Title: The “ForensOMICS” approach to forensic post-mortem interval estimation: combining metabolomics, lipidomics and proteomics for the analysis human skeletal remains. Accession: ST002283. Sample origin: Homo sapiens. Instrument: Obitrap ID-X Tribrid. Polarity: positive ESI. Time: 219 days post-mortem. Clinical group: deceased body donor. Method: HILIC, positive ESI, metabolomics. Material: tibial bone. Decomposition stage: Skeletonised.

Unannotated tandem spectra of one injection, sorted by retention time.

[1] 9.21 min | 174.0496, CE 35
(80.504, 422); (114.091, 999); (136.543, 474); (155.746, 491); (160.617, 454); (174.050, 497)

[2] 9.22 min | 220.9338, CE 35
(81.035, 257); (90.976, 999); (93.750, 232); (102.845, 268); (112.545, 305); (126.392, 246); (173.457, 597); (173.465, 517)

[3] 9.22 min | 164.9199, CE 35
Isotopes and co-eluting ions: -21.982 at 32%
(56.091, 412); (56.397, 414); (64.521, 394); (79.911, 439); (80.402, 502); (110.582, 435); (123.044, 518); (147.336, 460); (147.346, 543); (147.356, 999); (147.364, 958); (147.374, 567); (147.383, 498); (147.399, 463)

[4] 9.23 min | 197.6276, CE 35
(58.065, 657); (91.054, 999); (124.901, 321); (147.107, 372); (186.054, 492)

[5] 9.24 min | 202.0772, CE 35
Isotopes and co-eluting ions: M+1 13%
(62.060, 35); (116.965, 28); (185.995, 35); (202.077, 999)

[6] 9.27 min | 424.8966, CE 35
(90.976, 616); (99.854, 252); (106.970, 254); (154.032, 240); (220.934, 749); (223.952, 233); (288.921, 999); (295.115, 252); (339.402, 277); (374.694, 253)

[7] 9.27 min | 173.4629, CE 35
(62.323, 339); (72.578, 363); (81.631, 300); (96.257, 277); (102.553, 330); (116.564, 296); (139.476, 311); (147.344, 553); (147.353, 603); (147.361, 999); (147.370, 526); (147.380, 461); (147.421, 310); (163.333, 317); (173.459, 645)

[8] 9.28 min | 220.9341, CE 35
(57.033, 275); (90.976, 999); (127.089, 249); (140.007, 252); (157.880, 276); (172.157, 245)

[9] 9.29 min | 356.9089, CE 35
(66.073, 266); (73.959, 202); (90.976, 999); (174.196, 214); (198.993, 185); (220.934, 841); (262.740, 217); (288.922, 324); (296.293, 332); (311.002, 213); (340.103, 204)

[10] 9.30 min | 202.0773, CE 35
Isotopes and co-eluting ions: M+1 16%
(66.912, 33); (75.963, 39); (106.999, 40); (111.927, 35); (139.141, 38); (159.907, 37); (170.832, 31); (202.077, 999)

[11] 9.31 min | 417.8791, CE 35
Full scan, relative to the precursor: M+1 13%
(90.976, 999); (117.094, 203); (122.059, 235); (222.123, 200); (293.296, 227); (350.395, 218)

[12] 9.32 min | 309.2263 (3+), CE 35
(147.336, 351); (147.346, 408); (147.354, 917); (147.364, 999); (147.373, 405); (166.139, 387); (169.141, 454); (173.459, 878); (226.997, 384); (301.012, 424); (326.754, 445); (337.857, 415); (412.698, 520); (445.983, 505); (510.500, 559); (566.090, 470); (581.490, 492); (733.669, 566)

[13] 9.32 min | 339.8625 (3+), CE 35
(109.438, 299); (113.965, 354); (115.303, 382); (125.011, 339); (125.699, 356); (137.498, 457); (138.882, 431); (139.836, 424); (140.888, 359); (141.595, 396); (144.088, 423); (147.846, 531); (161.889, 397); (172.106, 436); (173.457, 733); (173.466, 999); (191.554, 469); (221.931, 473)

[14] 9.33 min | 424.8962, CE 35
(67.043, 251); (89.059, 392); (90.976, 999); (158.963, 238); (159.179, 258); (220.934, 583); (272.920, 268); (288.921, 600); (422.753, 298)

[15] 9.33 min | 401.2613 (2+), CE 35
(123.439, 490); (133.085, 659); (147.332, 525); (147.340, 624); (147.350, 979); (147.359, 904); (147.370, 509); (147.379, 654); (173.458, 999); (173.465, 636); (207.326, 559); (227.495, 519); (234.076, 522); (315.099, 538); (379.038, 648); (398.349, 590); (463.522, 576); (503.134, 631)

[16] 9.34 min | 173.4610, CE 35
(57.043, 829); (64.984, 861); (68.999, 875); (92.044, 999); (105.902, 815); (169.119, 918)

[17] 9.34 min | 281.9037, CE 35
(88.921, 279); (90.976, 999); (104.055, 242); (149.854, 246); (166.070, 228); (207.101, 303)

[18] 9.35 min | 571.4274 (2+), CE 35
(123.334, 112); (124.238, 97); (127.543, 104); (133.085, 174); (140.858, 109); (150.619, 124); (155.794, 136); (173.454, 245); (173.463, 999); (175.650, 145); (204.403, 150); (211.728, 121); (230.648, 142); (232.907, 184); (248.023, 153); (262.286, 196); (353.221, 131); (772.349, 151)

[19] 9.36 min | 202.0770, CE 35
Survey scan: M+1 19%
(102.091, 35); (113.014, 28); (151.087, 30); (181.051, 26); (202.077, 999)

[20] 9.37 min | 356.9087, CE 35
(90.976, 999); (198.808, 210); (220.934, 582); (288.920, 397); (296.293, 249); (303.948, 190); (322.652, 199)

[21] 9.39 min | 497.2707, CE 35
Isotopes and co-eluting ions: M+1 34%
(70.065, 538); (93.003, 324); (111.917, 357); (130.967, 377); (140.875, 339); (155.081, 493); (179.081, 341); (181.215, 360); (228.197, 382); (265.284, 415); (364.732, 401); (420.050, 340); (497.273, 999)

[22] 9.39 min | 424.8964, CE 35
(90.976, 999); (136.089, 241); (216.209, 187); (220.934, 743); (288.921, 861); (292.742, 174); (295.684, 188); (297.284, 185)

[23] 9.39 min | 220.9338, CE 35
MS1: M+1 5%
(73.255, 207); (73.316, 182); (78.090, 181); (90.976, 999); (91.798, 188); (173.462, 723); (199.162, 174)

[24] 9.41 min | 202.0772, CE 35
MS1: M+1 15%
(53.524, 34); (54.591, 32); (59.820, 42); (59.845, 34); (59.858, 33); (66.482, 31); (69.229, 30); (70.705, 34); (72.352, 31); (74.694, 30); (88.479, 34); (92.227, 31); (131.972, 38); (146.653, 31); (159.934, 36); (173.463, 98); (202.077, 999)

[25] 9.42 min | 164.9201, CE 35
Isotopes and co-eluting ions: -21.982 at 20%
(51.460, 435); (57.246, 424); (58.610, 447); (80.082, 445); (97.259, 444); (107.519, 429); (109.324, 420); (126.916, 446); (136.591, 486); (147.336, 482); (147.346, 641); (147.355, 999); (147.364, 938); (147.375, 817); (147.383, 482); (147.392, 449)

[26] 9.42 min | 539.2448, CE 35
(75.962, 660); (89.059, 951); (184.184, 707); (230.866, 634); (304.268, 683); (367.161, 999); (436.318, 673); (487.150, 691)

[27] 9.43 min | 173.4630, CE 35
(63.010, 618); (71.068, 999); (86.060, 991); (129.033, 557)

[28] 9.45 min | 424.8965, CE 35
(75.991, 157); (90.976, 999); (116.144, 176); (220.934, 735); (256.865, 180); (288.921, 626); (325.379, 169); (343.709, 215); (380.705, 193)

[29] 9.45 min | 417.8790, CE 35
(90.976, 999); (125.040, 254); (239.261, 235); (281.904, 485); (294.194, 260); (338.758, 300); (340.684, 288); (401.438, 318); (413.150, 290)

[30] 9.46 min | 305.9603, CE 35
(73.911, 247); (149.106, 228); (169.985, 999); (171.138, 338); (219.174, 544); (291.296, 240)

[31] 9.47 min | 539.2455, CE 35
(121.026, 921); (137.028, 949); (171.172, 888); (195.088, 999); (290.800, 903); (403.455, 827)

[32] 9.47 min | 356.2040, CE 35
(70.065, 507); (90.976, 661); (107.962, 239); (182.870, 225); (199.917, 238); (224.093, 218); (356.204, 999)

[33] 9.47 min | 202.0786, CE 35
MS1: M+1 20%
(70.065, 70); (137.125, 30); (181.000, 31); (202.077, 999)

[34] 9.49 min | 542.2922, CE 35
(77.409, 402); (79.454, 420); (93.136, 383); (105.252, 379); (111.009, 457); (123.507, 491); (173.460, 999); (231.607, 487); (331.143, 489)

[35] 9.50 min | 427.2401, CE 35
(83.899, 434); (87.001, 352); (177.786, 420); (251.276, 397); (332.355, 426); (427.242, 999)

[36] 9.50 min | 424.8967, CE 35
(90.976, 999); (98.874, 174); (204.779, 145); (220.934, 620); (239.149, 222); (257.730, 170); (288.921, 562); (322.754, 166); (339.829, 187); (410.292, 170)

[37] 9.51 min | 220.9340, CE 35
(90.976, 999); (111.015, 220); (119.089, 228); (155.139, 218)

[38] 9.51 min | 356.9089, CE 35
(70.065, 293); (70.902, 179); (78.905, 187); (90.976, 999); (161.140, 172); (220.934, 694); (243.856, 158); (249.737, 169); (272.301, 167); (282.688, 192); (288.921, 295)

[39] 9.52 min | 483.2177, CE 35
(70.065, 999); (89.059, 720); (133.086, 581); (158.156, 399); (226.951, 734); (332.358, 465); (349.984, 487); (419.741, 459)

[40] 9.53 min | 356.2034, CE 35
(70.065, 573); (76.915, 213); (79.058, 183); (90.976, 324); (186.017, 193); (219.221, 204); (220.933, 290); (222.806, 204); (351.168, 217); (356.204, 999)

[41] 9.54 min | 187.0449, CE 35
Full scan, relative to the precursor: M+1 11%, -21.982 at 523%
(88.021, 69); (118.967, 67); (119.974, 59); (123.080, 34); (141.183, 35); (185.071, 31); (187.045, 999)

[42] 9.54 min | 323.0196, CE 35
(166.866, 23); (173.193, 25); (187.045, 999); (263.051, 24); (287.024, 24)

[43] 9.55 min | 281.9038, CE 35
(81.556, 586); (86.308, 587); (90.204, 600); (90.976, 778); (91.714, 538); (100.685, 657); (165.319, 602); (166.520, 662); (173.463, 999); (205.696, 608)

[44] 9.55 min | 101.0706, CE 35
(56.049, 999); (59.060, 754); (73.076, 460); (83.060, 495); (101.070, 664)

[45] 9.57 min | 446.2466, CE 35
(90.002, 103); (155.067, 178); (171.062, 844); (243.237, 98); (258.130, 999); (265.995, 150); (285.704, 101); (309.984, 128)

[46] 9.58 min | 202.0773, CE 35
(65.019, 30); (87.089, 31); (102.091, 51); (137.116, 35); (202.077, 999)

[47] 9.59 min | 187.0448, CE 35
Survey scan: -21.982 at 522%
(88.021, 122); (118.967, 177); (119.975, 144); (133.958, 52); (187.045, 999)

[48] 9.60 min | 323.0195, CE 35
(65.164, 62); (65.166, 59); (65.627, 58); (71.256, 62); (78.282, 60); (140.622, 73); (147.334, 81); (147.342, 101); (147.353, 110); (147.362, 165); (147.373, 80); (147.382, 85); (158.512, 62); (173.462, 184); (181.026, 62); (186.911, 115); (187.045, 999); (309.412, 70)

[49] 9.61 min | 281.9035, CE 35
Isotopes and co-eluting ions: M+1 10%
(72.088, 245); (90.976, 999); (143.868, 250); (242.303, 282)

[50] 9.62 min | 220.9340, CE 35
(53.218, 190); (58.176, 214); (70.552, 230); (90.976, 999); (92.174, 229); (103.906, 209); (127.591, 208); (158.349, 232); (169.644, 238); (171.692, 244); (173.459, 514)

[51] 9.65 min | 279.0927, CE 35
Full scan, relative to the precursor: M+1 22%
(73.467, 474); (74.202, 451); (76.517, 396); (93.058, 409); (104.219, 548); (123.483, 410); (124.072, 523); (173.458, 999)

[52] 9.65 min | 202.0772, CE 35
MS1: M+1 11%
(55.915, 31); (84.999, 31); (102.091, 34); (110.920, 32); (159.940, 29); (202.077, 999)

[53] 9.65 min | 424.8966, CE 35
(69.026, 145); (90.976, 999); (201.008, 166); (220.934, 370); (288.921, 459)

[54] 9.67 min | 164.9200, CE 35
(68.736, 438); (75.483, 397); (94.343, 458); (95.773, 400); (106.393, 388); (121.611, 394); (138.764, 469); (147.236, 474); (147.342, 667); (147.353, 999); (147.362, 920); (147.372, 637); (147.381, 658)

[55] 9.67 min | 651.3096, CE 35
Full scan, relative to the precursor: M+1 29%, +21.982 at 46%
(86.118, 671); (89.059, 855); (100.883, 662); (121.164, 746); (209.816, 653); (230.194, 689); (248.725, 812); (272.705, 749); (295.116, 873); (434.781, 800); (466.192, 999)

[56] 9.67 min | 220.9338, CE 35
(54.805, 277); (62.250, 217); (90.831, 222); (90.976, 999); (91.588, 202); (95.757, 215); (99.099, 201); (143.584, 220); (169.659, 268); (173.463, 393); (188.562, 233)

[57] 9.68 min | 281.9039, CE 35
(61.035, 323); (86.106, 279); (89.961, 291); (90.119, 265); (90.976, 999); (105.999, 270); (127.847, 278); (138.988, 353); (213.911, 304); (273.716, 316)

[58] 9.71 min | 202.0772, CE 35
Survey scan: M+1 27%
(57.926, 26); (158.132, 30); (167.138, 27); (202.077, 999)

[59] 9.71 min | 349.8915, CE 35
(62.937, 193); (65.007, 179); (90.976, 999); (137.099, 198); (292.148, 201); (315.294, 220)

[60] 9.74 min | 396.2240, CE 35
(70.065, 517); (107.052, 333); (127.086, 999); (160.064, 333); (242.150, 410); (361.968, 372); (396.225, 510)

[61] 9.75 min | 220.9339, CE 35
(58.241, 178); (59.544, 184); (71.387, 197); (71.731, 208); (72.027, 200); (74.575, 203); (80.762, 205); (85.433, 209); (90.976, 999); (122.658, 233); (148.472, 226); (173.458, 722); (173.466, 428); (196.254, 249); (208.518, 200)

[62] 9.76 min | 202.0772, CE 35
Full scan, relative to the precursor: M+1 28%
(53.985, 32); (64.890, 30); (74.886, 32); (95.943, 31); (106.114, 30); (118.089, 30); (143.900, 33); (202.077, 999)

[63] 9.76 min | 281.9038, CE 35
(90.976, 999); (155.104, 411); (164.017, 392); (191.959, 362); (223.068, 354)

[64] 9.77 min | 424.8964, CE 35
(71.996, 207); (89.059, 299); (90.976, 895); (220.934, 999); (288.921, 670); (299.807, 238)

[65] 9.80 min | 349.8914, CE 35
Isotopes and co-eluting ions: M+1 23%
(90.976, 999); (224.275, 234); (343.034, 235)

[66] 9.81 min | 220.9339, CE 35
(78.878, 195); (89.002, 217); (90.976, 999); (106.109, 234); (114.041, 247)

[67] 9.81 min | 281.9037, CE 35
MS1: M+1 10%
(72.937, 361); (87.102, 326); (90.976, 999); (123.944, 336); (129.959, 353); (166.040, 448); (180.152, 361); (181.177, 366); (257.893, 405)

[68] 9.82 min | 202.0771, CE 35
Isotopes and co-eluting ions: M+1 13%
(57.121, 29); (60.637, 32); (63.343, 30); (73.552, 29); (110.317, 30); (110.546, 35); (110.895, 29); (113.159, 30); (119.596, 33); (147.347, 63); (147.356, 55); (147.365, 43); (147.375, 45); (147.383, 38); (149.289, 36); (158.150, 31); (173.463, 52); (202.077, 999)

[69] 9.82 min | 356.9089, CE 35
(64.093, 144); (72.017, 130); (80.110, 149); (87.977, 140); (90.976, 999); (106.909, 145); (166.063, 174); (178.083, 168); (202.007, 170); (220.934, 753); (288.920, 194); (296.294, 290); (346.986, 167)

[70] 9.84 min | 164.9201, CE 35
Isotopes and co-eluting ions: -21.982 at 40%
(56.075, 757); (62.981, 999); (85.065, 840); (119.960, 803); (142.009, 797); (145.069, 850)

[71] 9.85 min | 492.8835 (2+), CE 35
(138.749, 123); (147.332, 124); (147.342, 147); (147.350, 231); (147.360, 247); (147.369, 257); (148.145, 128); (173.457, 194); (173.465, 282); (175.310, 177); (176.844, 140); (198.329, 133); (215.916, 140); (220.933, 543); (226.909, 138); (288.921, 999); (509.082, 163); (923.496, 196)

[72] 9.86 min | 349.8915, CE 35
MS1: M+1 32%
(90.976, 999); (189.948, 258); (258.067, 238); (261.171, 259); (274.339, 237)

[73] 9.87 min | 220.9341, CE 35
(58.266, 204); (69.912, 238); (90.976, 999); (104.330, 247); (109.534, 212); (142.940, 281); (147.340, 255); (147.350, 366); (147.358, 465); (147.368, 406); (147.377, 230); (147.386, 214); (153.771, 211); (171.740, 220); (173.462, 456)

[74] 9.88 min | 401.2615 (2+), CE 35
(89.059, 582); (126.033, 348); (132.379, 278); (133.085, 532); (133.875, 289); (138.443, 282); (147.340, 559); (147.349, 503); (147.358, 689); (147.368, 456); (147.378, 316); (147.386, 445); (147.943, 310); (173.460, 999); (188.032, 387); (198.119, 363); (208.704, 396); (436.664, 470)
